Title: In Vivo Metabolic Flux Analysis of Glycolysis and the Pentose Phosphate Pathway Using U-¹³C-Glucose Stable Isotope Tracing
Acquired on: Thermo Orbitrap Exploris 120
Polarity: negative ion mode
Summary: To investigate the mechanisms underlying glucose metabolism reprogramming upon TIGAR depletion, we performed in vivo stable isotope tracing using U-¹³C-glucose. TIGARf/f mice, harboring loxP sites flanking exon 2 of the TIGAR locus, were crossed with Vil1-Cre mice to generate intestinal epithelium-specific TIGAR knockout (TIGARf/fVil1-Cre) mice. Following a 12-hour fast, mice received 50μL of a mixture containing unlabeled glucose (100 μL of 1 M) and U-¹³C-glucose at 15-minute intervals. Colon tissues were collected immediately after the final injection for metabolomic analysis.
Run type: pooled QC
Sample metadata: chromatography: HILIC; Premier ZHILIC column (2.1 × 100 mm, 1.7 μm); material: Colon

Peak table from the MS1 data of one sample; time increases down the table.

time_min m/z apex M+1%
2.78 304.680 6.2e4 -
2.78 264.726 6.2e4 -
2.78 289.037 5.8e4 -
2.78 255.735 5.6e4 -
2.78 302.682 5.1e4 -
2.78 385.025 4.5e4 -
2.78 159.042 4.1e4 -
2.78 251.739 4.0e4 -
2.78 202.041 1.5e5 18
2.78 207.790 1.2e5 -
2.78 347.987 1.2e5 -
2.78 298.030 1.1e5 -
2.78 300.027 9.4e4 -
2.78 227.866 6.3e4 -
2.78 262.048 6.2e4 -
2.78 225.868 5.8e4 -
2.78 162.971 4.6e4 -
2.79 174.955 3.0e5 -
2.79 155.952 2.7e5 -
2.79 330.117 1.9e5 15
2.79 203.087 1.7e5 -
2.79 346.989 1.1e5 -
2.79 346.090 7.6e4 -
2.79 315.125 6.8e4 -
2.79 330.104 4.9e4 -
2.79 244.968 4.7e4 -
2.80 233.958 3.8e5 6
2.80 293.033 3.6e5 -
2.80 190.052 3.2e5 -
2.80 217.012 2.9e5 9
2.80 316.121 2.6e5 12
2.80 326.005 2.5e5 -
2.80 232.960 1.7e5 -
2.80 160.975 1.3e5 -
2.80 275.021 1.2e5 -
2.80 214.946 1.2e5 -
2.80 274.023 9.5e4 -
2.80 310.997 9.4e4 -
2.80 222.011 8.5e4 -
2.80 298.990 8.2e4 -
2.80 365.052 7.0e4 27
2.80 167.834 6.8e4 -
2.80 226.089 6.5e4 -
2.80 346.975 6.1e4 -
2.80 316.034 4.7e4 -
2.80 224.022 4.6e4 -
2.80 225.958 4.6e4 -
2.80 190.950 4.2e4 -
2.80 156.952 4.0e4 -
2.80 188.948 4.0e4 -
2.81 277.024 3.1e5 13
2.81 165.837 1.9e5 -
2.81 163.840 1.9e5 -
2.81 176.950 1.1e5 -
2.81 161.973 8.4e4 -
2.81 373.060 7.2e4 -
2.81 234.956 7.0e4 -
2.81 175.953 6.3e4 -
2.81 389.035 5.4e4 -
2.81 242.064 4.4e4 -
2.81 353.967 4.1e4 -
2.81 261.047 3.5e5 -
2.81 181.919 3.2e5 5
2.81 173.963 2.0e5 -
2.81 236.977 1.8e5 -
2.81 269.979 9.7e4 -
2.81 180.921 8.9e4 -
2.81 215.054 7.7e4 -
2.81 288.883 5.7e4 -
2.81 291.882 5.3e4 -
2.81 188.911 4.5e4 -
2.81 271.975 4.4e4 -
2.81 182.917 4.3e4 -
2.81 305.073 3.9e4 -
2.82 270.975 4.2e5 -
2.82 217.035 1.4e5 -
2.82 192.998 1.4e5 -
2.82 309.119 1.2e5 -
2.82 294.881 7.6e4 -
2.82 194.994 6.9e4 -
2.82 347.093 6.2e4 -
2.82 174.002 5.3e4 -
2.82 292.880 5.2e4 -
2.82 192.002 4.3e4 -
2.82 234.915 3.9e4 -
2.83 295.103 1.3e5 12
2.83 385.135 1.3e5 14
2.83 235.045 1.0e5 -
2.83 189.057 1.0e5 -
2.83 195.045 8.2e4 -
2.83 331.080 7.4e4 21
2.83 166.018 5.2e4 -
2.83 172.015 4.7e4 -
2.83 190.072 4.1e4 -
2.84 247.014 2.0e5 -
2.84 169.062 6.0e4 -
2.85 171.947 3.1e5 -
2.85 220.083 1.8e5 10
2.85 206.961 1.1e5 -
2.85 258.146 5.8e4 -
2.85 243.099 4.2e4 -
2.85 171.027 9.6e4 -
2.85 190.036 8.2e4 -
2.85 231.099 6.9e4 -
2.85 229.145 5.9e4 -
2.85 187.072 4.7e4 -
2.86 263.042 6.9e4 -
2.86 257.984 4.6e4 -
2.88 269.088 1.3e5 11
2.88 305.031 6.4e4 -
2.89 179.056 4.3e5 8
2.89 399.151 2.8e5 -
2.89 241.047 2.4e5 10
2.89 320.116 1.2e5 11
2.89 156.067 9.0e4 -
2.89 204.088 5.9e4 -
2.90 157.062 2.3e5 8
2.90 184.073 1.2e5 19
2.90 161.046 7.3e4 -
2.90 160.062 7.2e4 -
2.90 299.098 6.3e4 -
2.90 326.072 5.7e4 -
2.90 187.109 5.6e4 -
2.90 156.991 4.8e4 -
2.90 304.034 4.6e4 -
2.90 270.083 4.2e4 -
2.90 209.067 3.4e5 11
2.90 345.096 3.3e5 14
2.90 277.074 1.1e5 13
2.91 215.033 2.3e5 -
2.91 245.043 2.1e5 8
2.91 231.036 9.3e4 17
2.91 367.105 9.2e4 20
2.91 259.059 5.9e4 -
2.92 201.058 7.1e4 -
2.92 217.029 6.6e4 -
2.93 215.054 7.4e4 -
2.93 381.925 6.9e4 -
2.93 218.981 6.5e4 -
2.93 249.989 4.9e4 -
2.93 270.976 4.5e4 -
2.94 219.979 1.2e5 -
2.94 185.031 7.3e4 -
2.94 261.029 5.7e4 -
2.95 159.939 1.2e5 -
2.95 347.975 8.1e4 -
2.95 382.923 6.5e4 -
2.96 193.072 1.0e5 -
2.96 238.913 5.7e4 -
2.97 393.963 8.7e4 18
2.97 288.899 4.3e4 -
2.98 304.979 6.1e4 25
2.98 192.911 4.2e4 -
2.98 160.062 2.1e5 7
2.98 174.829 1.9e5 -
2.98 253.093 7.5e4 -
2.98 271.941 6.7e4 19
2.98 210.931 5.5e4 -
2.98 378.985 5.0e4 -
2.98 176.895 4.6e4 -
2.98 317.977 4.5e4 -
2.98 190.859 4.0e4 -
2.99 182.013 2.4e5 -
2.99 160.935 2.1e5 -
2.99 235.039 1.8e5 10
2.99 176.826 5.7e4 -
2.99 196.903 4.3e4 -
2.99 205.072 4.1e4 -
3.00 268.855 2.2e5 -
3.00 270.852 1.7e5 -
3.00 232.879 6.9e4 -
3.01 331.080 3.9e4 -
3.02 270.083 4.2e4 -
3.02 199.038 2.8e5 6
3.02 166.018 5.4e4 -
3.02 284.090 3.9e4 -
3.03 256.943 1.8e5 8
3.03 338.045 1.2e5 13
3.03 262.023 1.2e5 -
3.03 362.089 1.1e5 15
3.03 325.184 7.0e4 25
3.03 309.174 6.6e4 20
3.03 228.085 6.3e4 -
3.03 276.016 5.0e4 -
3.03 220.966 4.7e4 -
3.04 232.013 3.6e5 -
3.04 268.987 3.3e5 10
3.04 274.061 3.2e5 10
3.04 289.070 2.9e5 -
3.04 198.075 2.8e5 9
3.04 263.021 2.7e5 5
3.04 293.178 2.1e5 18
3.04 349.091 2.0e5 -
3.04 251.021 1.9e5 -
3.04 315.141 1.8e5 19
3.04 292.034 1.7e5 -
3.04 255.133 1.6e5 13
3.04 325.047 1.5e5 -
3.04 251.936 1.5e5 9
3.04 187.109 1.3e5 -
3.04 248.937 1.3e5 -
3.04 380.100 1.3e5 -
3.04 291.065 1.0e5 18
3.04 204.124 9.6e4 -
3.04 271.962 9.3e4 -
3.04 339.200 9.3e4 19
3.04 308.079 8.2e4 -
3.04 331.119 6.4e4 -
3.04 340.086 5.7e4 26
3.04 234.039 5.6e4 -
3.04 353.200 4.6e4 -
3.05 234.008 1.4e5 -
3.05 287.994 1.4e5 -
3.05 249.939 1.2e5 -
3.05 336.074 1.2e5 -
3.05 312.029 1.1e5 -
3.05 188.023 9.1e4 -
3.05 196.994 7.2e4 -
3.05 207.968 7.1e4 -
3.05 290.067 7.0e4 -
3.05 226.977 6.3e4 -
3.05 271.107 5.4e4 -
3.05 288.094 4.3e4 -
3.05 314.027 4.2e4 -
3.05 294.029 4.2e4 -
3.05 279.016 4.0e4 -
3.06 230.927 1.1e5 -
3.06 232.924 8.2e4 -
3.06 225.113 4.3e4 -
3.06 237.080 4.2e4 -
3.06 174.030 4.0e4 -
3.06 170.997 1.9e5 -
3.06 349.058 1.6e5 16
3.06 311.169 6.1e4 -
3.07 298.024 1.1e5 11
3.07 280.013 7.3e4 -
3.07 348.062 4.5e4 -
3.08 391.032 1.3e5 -
3.08 278.107 3.9e4 -
3.09 152.002 1.7e5 -
3.10 209.024 2.9e5 -
3.10 226.049 9.5e4 -
3.10 220.083 3.9e4 -
3.10 253.050 1.5e5 -
3.10 253.060 1.3e5 -
3.10 272.054 1.0e5 -
3.10 283.078 6.2e4 14
3.11 314.019 4.1e5 10
3.11 211.028 1.9e5 7
3.11 172.958 1.2e5 -
3.11 236.078 8.0e4 -
3.11 252.018 6.9e4 -
3.11 160.041 4.9e4 -
3.11 290.945 4.7e4 -
3.11 185.043 4.3e4 22
3.12 288.966 1.6e5 15
3.12 223.028 4.8e4 -
3.12 293.015 4.6e4 -
3.12 270.955 4.1e4 -
3.13 281.935 7.1e4 -
3.14 370.923 5.2e4 -
3.14 156.945 4.2e4 -
3.14 289.897 3.9e4 -
3.14 218.958 1.5e5 -
3.14 187.885 9.4e4 -
3.14 343.037 8.7e4 34
3.14 376.987 8.5e4 -
3.14 211.919 8.2e4 -
3.14 192.981 6.8e4 -
3.14 197.012 6.5e4 -
3.14 229.930 6.2e4 -
3.14 378.985 6.0e4 -
3.14 288.899 5.4e4 -
3.14 353.930 5.0e4 -
3.14 236.953 3.9e4 -
3.15 203.023 3.8e5 8
3.15 165.837 3.4e5 -
3.15 163.840 3.4e5 -
3.15 190.986 1.7e5 -
3.15 377.985 1.3e5 -
3.15 167.834 1.1e5 -
3.15 393.963 9.4e4 -
3.15 213.926 6.9e4 -
3.15 203.030 6.0e4 -
3.15 167.939 5.6e4 -
3.15 236.992 4.1e4 -
3.15 201.038 4.0e4 -
3.16 172.830 4.1e5 8
3.16 168.836 4.0e5 -
3.16 211.929 2.1e5 -
3.16 359.015 1.1e5 23
3.16 175.962 8.1e4 -
3.16 271.941 7.9e4 17
3.16 174.992 7.2e4 -
3.16 210.931 7.0e4 -
3.16 189.882 6.4e4 -
3.16 176.826 4.7e4 -
3.16 304.979 4.7e4 -
3.16 379.004 4.7e4 -
3.16 392.965 3.9e4 -
3.18 299.083 9.2e4 27
3.18 348.074 4.5e4 -
3.19 314.019 2.9e5 11
3.19 332.099 5.3e4 -
3.20 170.046 1.6e5 7
3.20 208.119 1.4e5 -
3.20 249.005 1.3e5 -
3.20 226.012 8.6e4 -
3.20 231.992 7.9e4 -
3.20 261.005 6.6e4 -
3.20 260.008 4.2e4 -
3.21 253.050 3.4e5 9
3.21 249.920 3.2e5 10
3.21 285.039 3.2e5 6
3.21 345.060 3.1e5 -
3.21 272.045 3.1e5 12
3.21 311.110 3.1e5 17
3.21 321.016 3.0e5 -
3.21 230.995 2.9e5 7
3.21 266.971 2.9e5 8
3.21 247.923 2.8e5 6
3.21 229.997 2.3e5 -
3.21 196.059 2.2e5 9
3.21 246.921 2.1e5 -
3.21 290.018 1.7e5 -
3.21 349.032 1.3e5 -
3.21 269.946 1.0e5 -
3.21 173.093 7.0e4 -
3.21 186.007 6.6e4 -
3.21 304.047 6.6e4 -
3.21 224.961 6.5e4 -
3.21 376.068 5.9e4 -
3.21 251.102 5.9e4 -
3.21 172.062 5.3e4 -
3.21 205.953 5.1e4 -
3.21 286.037 4.3e4 -
3.21 393.113 4.1e4 -
3.21 211.946 3.9e4 -
3.22 288.120 1.1e5 15
3.22 255.075 8.6e4 -
3.22 232.023 7.7e4 23
3.22 253.915 7.3e4 -
3.22 338.071 6.9e4 26
3.22 219.098 6.1e4 -
3.22 281.935 6.5e4 -
3.22 292.013 5.5e4 -
3.23 288.966 1.0e5 17
3.23 176.960 5.8e4 -
3.24 187.072 8.0e4 -
3.24 293.014 6.0e4 -
3.24 238.093 4.1e4 -
3.24 151.040 4.0e4 -
3.25 217.083 2.1e5 9
3.26 388.024 1.0e5 21
3.26 377.120 4.5e4 -
3.26 177.968 4.4e4 -
3.27 163.040 4.1e5 10
3.27 262.070 1.9e5 14
3.27 154.947 1.8e5 -
3.27 218.023 1.7e5 13
3.27 202.049 1.7e5 9
3.27 356.029 1.1e5 -
3.27 383.122 1.1e5 19
3.27 338.056 9.5e4 18
3.27 315.930 8.8e4 16
3.27 238.025 7.2e4 -
3.27 302.073 7.2e4 11
3.27 272.961 7.1e4 -
3.27 278.044 5.8e4 -
3.27 284.052 5.0e4 -
3.27 300.026 4.7e4 -
3.27 305.018 3.9e4 -
3.28 239.077 3.0e5 -
3.28 357.026 2.9e5 14
3.28 322.078 2.5e5 25
3.28 297.005 1.2e5 -
3.28 332.982 9.3e4 15
3.28 217.992 9.2e4 -
3.28 379.007 9.2e4 -
3.28 313.934 8.8e4 -
3.28 209.067 7.7e4 -
3.28 298.002 6.8e4 -
3.28 394.982 6.7e4 18
3.28 399.096 5.5e4 -
3.28 360.034 5.2e4 36
3.28 312.932 5.1e4 -
3.28 170.997 4.3e4 -
3.29 160.038 1.1e5 -
3.29 161.022 9.7e4 -
3.29 157.036 7.9e4 -
3.29 344.060 5.2e4 -
3.29 298.081 4.9e4 -
3.29 176.895 4.7e4 -
3.29 210.044 4.9e4 -
3.29 232.974 4.2e4 -
3.30 234.872 4.4e4 -
3.31 254.034 3.8e5 7
3.31 195.906 1.3e5 -
3.31 349.058 9.0e4 17
3.31 238.870 5.6e4 -
